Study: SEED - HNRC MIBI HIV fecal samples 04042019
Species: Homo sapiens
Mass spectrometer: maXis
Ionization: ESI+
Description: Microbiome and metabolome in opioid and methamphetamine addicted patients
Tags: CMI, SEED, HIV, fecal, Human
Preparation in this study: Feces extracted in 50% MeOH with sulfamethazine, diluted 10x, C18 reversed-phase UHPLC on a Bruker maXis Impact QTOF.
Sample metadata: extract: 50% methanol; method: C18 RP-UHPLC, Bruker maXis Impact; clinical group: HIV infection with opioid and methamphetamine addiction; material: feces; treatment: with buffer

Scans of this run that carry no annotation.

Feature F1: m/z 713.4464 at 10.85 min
80.9488   1, 321.2580   2, 339.2713   2, 414.2993   7, 419.2514   2
654.5161   1, 675.4450   1, 675.4960   9, 676.4981   3, 687.4683   1
711.1771   2, 713.4448   100

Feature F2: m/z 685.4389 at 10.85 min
685.4358   100, 685.5363   2

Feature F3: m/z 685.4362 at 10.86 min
685.4360   100, 685.5380   2

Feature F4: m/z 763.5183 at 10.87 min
101.0724   100, 102.0728   8, 102.0916   2, 107.9713   3, 420.2530   2
476.2775   3, 679.5303   3, 685.4281   2, 701.5051   26, 702.5096   20
703.5142   5, 759.5078   2, 759.5753   19, 760.4861   8, 760.5753   75
761.4692   4, 761.5798   36

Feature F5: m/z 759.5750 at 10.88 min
98.0723   3, 101.0725   39, 102.0942   2, 216.9260   2, 226.9475   2
327.2277   2, 419.2573   3, 607.4658   1, 701.5104   20, 702.5140   12
703.5177   3, 757.4716   57, 757.6213   2, 759.5744   100

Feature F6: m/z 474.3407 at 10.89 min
158.9657   1, 184.8914   1, 208.0432   15, 209.0492   8, 210.0409   1
471.3258   1, 474.3407   100

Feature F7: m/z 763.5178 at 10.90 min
99.0927   3, 101.0723   100, 102.0705   5, 158.9654   2, 216.9262   3
419.2570   4, 476.2698   3, 701.5081   16, 702.5113   9, 703.5165   3
759.5777   9, 760.4742   6, 760.5764   34, 761.4883   2, 761.5799   24

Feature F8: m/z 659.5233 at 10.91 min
216.9237   7, 218.9198   5, 226.9522   7, 254.9977   5, 383.1462   12
406.2584   5, 439.2053   30, 440.1969   4, 495.2679   89, 496.2734   18
551.3285   65, 552.3312   12, 607.3909   39, 608.3930   9, 656.1006   5
659.5200   100

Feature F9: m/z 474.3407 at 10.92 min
208.0435   15, 209.0507   6, 210.0514   1, 474.3404   100

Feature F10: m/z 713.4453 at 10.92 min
80.9486   2, 90.9758   2, 226.9514   4, 311.2922   4, 675.4802   3
676.5064   2, 713.4461   100

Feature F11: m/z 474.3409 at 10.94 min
208.0438   16, 209.0508   8, 210.0527   1, 474.3407   100

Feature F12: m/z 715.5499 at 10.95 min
713.4458   100, 715.5488   79

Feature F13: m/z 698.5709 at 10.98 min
76.0395   5, 109.1044   10, 121.1008   5, 133.1028   4, 135.1169   6
149.1363   5, 161.1372   5, 177.1262   5, 177.1666   6, 205.1651   4
213.1653   7, 214.1652   5, 231.2088   5, 252.1611   12, 266.1744   5
294.2068   6, 323.2768   35, 324.2791   11, 341.2834   52, 342.2892   19
355.0702   4, 416.3178   100, 417.3229   40, 419.2577   6, 439.3086   4
695.2157   5, 695.4779   9, 695.9772   5

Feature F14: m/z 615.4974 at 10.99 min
216.9237   5, 361.2348   11, 362.2378   7, 615.4976   100

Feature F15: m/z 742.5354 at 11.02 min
216.9230   2, 226.9509   2, 419.2654   1, 460.2823   20, 461.2850   6
615.4954   4, 616.4973   3, 686.4376   1, 701.5018   3, 703.5247   1
704.5156   1, 740.1672   4, 740.5125   6, 740.8370   5, 742.5353   100

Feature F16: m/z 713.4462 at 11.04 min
216.9197   1, 460.2841   8, 461.2817   2, 641.5172   2, 642.5175   7
711.7228   1, 713.4449   100

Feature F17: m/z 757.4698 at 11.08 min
216.9223   7, 226.9547   3, 419.2550   3, 474.3360   16, 475.3527   7
641.5065   8, 642.5111   3, 701.5045   3, 754.4886   2, 754.5593   3
754.8467   3, 757.4684   100

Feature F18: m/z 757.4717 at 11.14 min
216.9164   3, 226.9520   6, 474.3418   19, 475.3395   3, 615.4953   5
641.5080   7, 642.5052   6, 754.5805   4, 755.5114   4, 757.4689   100

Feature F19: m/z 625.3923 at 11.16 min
331.9562   2, 393.9698   2, 455.9900   3, 475.9953   2, 477.9886   5
540.0068   13, 541.0044   3, 558.0163   3, 622.0289   100, 623.0324   28
625.3925   92

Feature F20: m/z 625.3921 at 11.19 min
393.9735   3, 415.9762   2, 455.9874   3, 475.9976   3, 477.9924   5
540.0054   12, 541.0089   2, 558.0177   5, 622.0290   100, 623.0344   28
625.3930   98

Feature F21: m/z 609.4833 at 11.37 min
226.9491   3, 327.2277   100, 328.2315   19, 609.4825   44

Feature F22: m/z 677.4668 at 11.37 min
226.9526   10, 327.2267   82, 328.2327   21, 609.4802   100, 610.4076   6
610.4869   54, 611.4887   6

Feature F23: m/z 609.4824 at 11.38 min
327.2281   100, 328.2321   16, 609.4835   35

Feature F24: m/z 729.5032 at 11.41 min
158.9603   6, 226.9534   10, 327.2265   9, 474.3395   22, 475.3481   12
493.3169   6, 609.4900   8, 670.4194   7, 685.4347   18, 686.4390   13
726.4931   21, 726.9941   18, 727.5147   6, 729.5026   100

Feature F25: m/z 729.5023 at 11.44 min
90.9799   5, 158.9639   4, 226.9509   7, 474.3407   25, 475.3426   11
609.4722   5, 685.4329   24, 686.4431   16, 726.4913   6, 727.0022   16
727.4989   8, 729.4998   100

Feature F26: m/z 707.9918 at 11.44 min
158.9674   8, 625.3974   16, 626.3968   12, 704.4918   21, 704.5338   21
704.9777   26, 705.4874   21, 707.9935   100

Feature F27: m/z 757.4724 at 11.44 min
226.9533   5, 419.2648   5, 474.3367   7, 475.3455   7, 609.4825   3
703.5207   13, 757.4708   100

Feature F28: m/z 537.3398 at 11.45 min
281.2972   5, 282.2809   44, 283.2835   8, 299.3069   10, 300.3078   1
537.3401   100

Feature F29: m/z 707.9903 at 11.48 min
226.9542   9, 559.5234   7, 581.3572   7, 625.3922   11, 643.5361   9
704.5369   13, 704.9789   17, 705.4858   16, 707.9875   100

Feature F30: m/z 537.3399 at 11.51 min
90.9796   1, 199.0969   1, 281.2983   4, 282.2811   27, 283.2825   7
284.2902   2, 299.3091   5, 300.3074   1, 425.2213   1, 499.2805   1
537.3391   100

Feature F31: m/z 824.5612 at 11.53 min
226.9540   9, 757.4675   4, 821.0329   4, 823.0293   4, 824.5582   100

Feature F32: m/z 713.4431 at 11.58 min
132.9894   2, 158.9664   2, 508.5048   2, 581.3582   2, 643.5297   16
644.5298   4, 645.5261   2, 713.4451   100

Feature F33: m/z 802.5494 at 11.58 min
226.9525   6, 401.0047   2, 799.3442   2, 800.0811   3, 800.8013   2
802.5465   100

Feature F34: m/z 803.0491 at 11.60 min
158.9649   3, 226.9510   8, 419.2482   3, 669.4203   3, 670.4164   4
801.4962   47, 803.0522   100

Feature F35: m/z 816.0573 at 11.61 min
216.9290   2, 226.9516   2, 277.2106   3, 363.1777   2, 581.3661   2
669.4102   2, 713.4421   4, 757.4803   3, 758.4622   2, 781.0385   3
813.5782   5, 814.0817   3, 816.0574   100

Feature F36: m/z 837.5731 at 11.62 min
226.9540   29, 669.4224   6, 802.5500   14, 803.0425   6, 803.5649   6
837.5731   100

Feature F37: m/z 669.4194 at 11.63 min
158.9649   3, 226.9509   1, 669.4176   100

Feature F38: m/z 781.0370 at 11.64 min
226.9523   4, 233.1952   2, 277.2196   3, 581.3661   2, 625.3895   2
626.4092   2, 643.5341   2, 644.5302   2, 669.4180   4, 670.4347   2
713.4398   6, 757.4657   5, 758.4806   2, 778.8581   2, 779.1976   4
781.0373   100

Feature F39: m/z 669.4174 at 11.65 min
158.9615   1, 226.9525   4, 669.4175   100

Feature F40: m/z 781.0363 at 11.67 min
158.9649   3, 233.1869   2, 581.3693   3, 617.5162   2, 618.5083   2
626.3973   2, 643.5252   9, 713.4515   5, 714.4544   3, 778.8455   4
779.1932   3, 781.0355   100

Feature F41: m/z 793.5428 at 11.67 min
177.1114   1, 407.2032   2, 495.2571   2, 625.3909   3, 643.5202   2
669.4199   2, 670.4166   1, 713.4496   5, 714.4448   3, 757.4733   3
758.5208   2, 759.0260   1, 790.5060   1, 793.5409   100

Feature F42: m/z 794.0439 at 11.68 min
226.9502   3, 233.1906   2, 277.2176   2, 321.2434   2, 625.3870   3
626.3948   2, 643.5334   2, 713.4448   5, 714.4666   3, 715.4637   2
757.4675   2, 758.4694   2, 758.5286   5, 759.5166   2, 791.0516   1
791.5742   2, 794.0440   100

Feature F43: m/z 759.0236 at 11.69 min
216.9277   2, 226.9491   3, 233.1880   2, 451.2385   2, 474.3394   2
625.4071   2, 669.4232   3, 713.4458   3, 756.5536   2, 757.3973   3
757.4734   56, 759.0260   100

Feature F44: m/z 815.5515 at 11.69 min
644.5313   8, 744.5521   6, 772.5385   6, 780.5277   5, 813.2274   17
813.5446   14, 813.8853   5, 815.5566   100

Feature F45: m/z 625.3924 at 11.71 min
393.9669   3, 413.9776   2, 455.9842   2, 475.9888   2, 477.9928   4
540.0080   9, 558.0157   2, 622.0284   56, 623.0341   18, 625.3927   100

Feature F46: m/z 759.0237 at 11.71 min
226.9520   3, 277.2167   2, 474.3405   2, 582.3651   2, 625.3918   2
669.4229   2, 713.4466   3, 756.5717   2, 757.4733   61, 759.0242   100

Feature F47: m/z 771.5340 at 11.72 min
158.9654   2, 233.1909   2, 407.2088   2, 581.3671   2, 625.3917   2
669.4139   2, 713.4502   3, 736.5019   2, 769.0844   2, 771.5320   100

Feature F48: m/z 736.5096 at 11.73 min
158.9701   3, 226.9496   6, 474.3499   5, 625.3965   6, 669.4256   9
670.4141   3, 736.5093   100

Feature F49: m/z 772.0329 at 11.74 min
158.9645   1, 233.1908   2, 277.2188   2, 278.2243   1, 451.2297   2
581.3630   2, 625.3956   3, 643.5300   2, 669.4179   3, 670.4277   1
713.4478   4, 714.4396   2, 736.4947   3, 737.0099   2, 737.5228   2
757.4741   1, 758.4798   1, 772.0326   100

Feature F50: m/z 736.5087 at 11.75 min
226.9509   2, 277.2171   2, 362.9247   1, 581.3687   2, 625.3922   4
626.3933   2, 669.4208   6, 670.4318   2, 713.4395   2, 736.5100   100

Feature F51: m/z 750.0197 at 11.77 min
158.9632   2, 226.9510   1, 233.1917   2, 277.2179   3, 407.2032   2
451.2272   1, 462.2857   1, 474.3396   3, 495.2624   2, 581.3588   3
625.3997   5, 626.3999   2, 669.4203   4, 670.4179   2, 713.4402   2
714.4496   2, 746.5667   3, 747.5671   3, 750.0208   100
